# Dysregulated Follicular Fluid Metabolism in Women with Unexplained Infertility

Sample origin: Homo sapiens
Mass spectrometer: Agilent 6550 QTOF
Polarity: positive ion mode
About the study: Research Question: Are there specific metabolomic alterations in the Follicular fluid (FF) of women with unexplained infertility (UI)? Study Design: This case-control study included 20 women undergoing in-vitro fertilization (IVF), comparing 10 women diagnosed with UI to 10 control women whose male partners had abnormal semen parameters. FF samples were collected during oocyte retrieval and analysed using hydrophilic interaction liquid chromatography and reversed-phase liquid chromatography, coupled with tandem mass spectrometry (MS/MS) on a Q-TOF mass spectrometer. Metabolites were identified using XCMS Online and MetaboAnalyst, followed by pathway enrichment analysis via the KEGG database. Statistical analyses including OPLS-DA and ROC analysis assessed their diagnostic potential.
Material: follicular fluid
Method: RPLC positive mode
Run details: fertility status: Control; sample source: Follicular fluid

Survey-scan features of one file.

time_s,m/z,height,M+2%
402,431.2357,8.9e3,-
402,195.0803,7.6e3,-
402,175.0141,2.7e3,-
405,347.1221,1.3e4,-
405,167.0826,7.6e3,-
405,531.2404,5.4e3,-
405,288.2498,5.3e3,-
405,410.1660,4.4e3,-
405,374.2807,4.1e3,-
405,429.1842,4.0e3,-
405,179.0817,4.0e3,-
405,178.0754,2.8e3,-
405,505.2259,2.7e3,-
405,478.2907,2.4e3,-
408,362.3012,1.5e4,-
408,213.1612,7.1e3,-
408,518.3054,6.1e3,-
408,576.3872,5.8e3,-
408,645.4438,4.8e3,-
408,430.3239,4.1e3,-
408,581.3421,4.0e3,-
408,153.1255,3.7e3,-
408,225.1607,2.8e3,-
408,364.7169,2.8e3,-
408,116.1056,2.7e3,-
408,265.1760,2.5e3,-
408,147.0776,2.5e3,-
408,359.2710,2.2e3,-
408,102.0450,2.1e3,-
411,123.0788,1.6e4,-
411,209.1876,1.5e4,-
411,351.2099,1.2e4,-
411,133.0840,9.6e3,-
411,107.0838,8.5e3,-
411,469.2875,7.3e3,-
411,340.2326,7.0e3,-
411,121.0628,6.7e3,-
411,233.1871,6.7e3,-
411,165.0680,6.7e3,-
411,155.0829,6.4e3,-
411,177.1251,5.7e3,-
411,592.3830,5.6e3,-
411,257.2228,5.4e3,-
411,183.1142,4.8e3,-
411,448.3389,4.5e3,-
411,255.1703,4.3e3,-
411,241.1556,4.2e3,-
411,472.2696,4.1e3,-
411,189.1245,3.9e3,-
411,535.0288,3.9e3,-
411,395.1451,3.5e3,-
411,237.1585,3.4e3,-
411,469.1783,3.2e3,-
411,415.1537,3.1e3,-
411,533.2658,2.8e3,-
411,530.2447,2.5e3,-
411,375.2584,2.5e3,-
411,217.1557,2.4e3,-
411,355.1446,2.3e3,-
411,166.0762,1.9e3,-
413,390.3168,1.6e4,-
413,239.1761,1.3e4,-
413,395.2508,1.2e4,-
413,121.0997,1.2e4,-
413,133.0992,1.1e4,-
413,215.1766,1.0e4,-
413,171.1148,8.3e3,-
413,129.0670,8.1e3,-
413,397.2307,7.9e3,-
413,161.1302,6.6e3,-
413,187.1457,6.5e3,-
413,142.0751,6.2e3,-
413,606.3986,6.1e3,-
413,692.3995,5.9e3,-
413,227.1764,5.4e3,-
413,107.0476,5.1e3,-
413,456.1788,4.9e3,-
413,175.1458,4.8e3,-
413,245.1869,4.6e3,-
413,163.1102,4.5e3,-
413,379.2393,4.1e3,-
413,515.2678,4.1e3,-
413,229.1545,3.9e3,-
413,106.0705,3.4e3,-
413,406.0600,3.0e3,-
413,156.0900,2.8e3,-
413,879.9385,2.4e3,-
413,130.0746,2.1e3,-
413,181.0983,2.0e3,-
417,145.0992,1.5e4,-
417,159.1147,1.4e4,-
417,141.0677,1.3e4,-
417,131.0835,1.2e4,-
417,244.2604,1.1e4,-
417,441.2445,1.1e4,27
417,173.1302,1.0e4,-
417,201.1613,9.2e3,-
417,199.1457,6.3e3,-
417,153.0698,6.3e3,-
417,143.0834,6.0e3,-
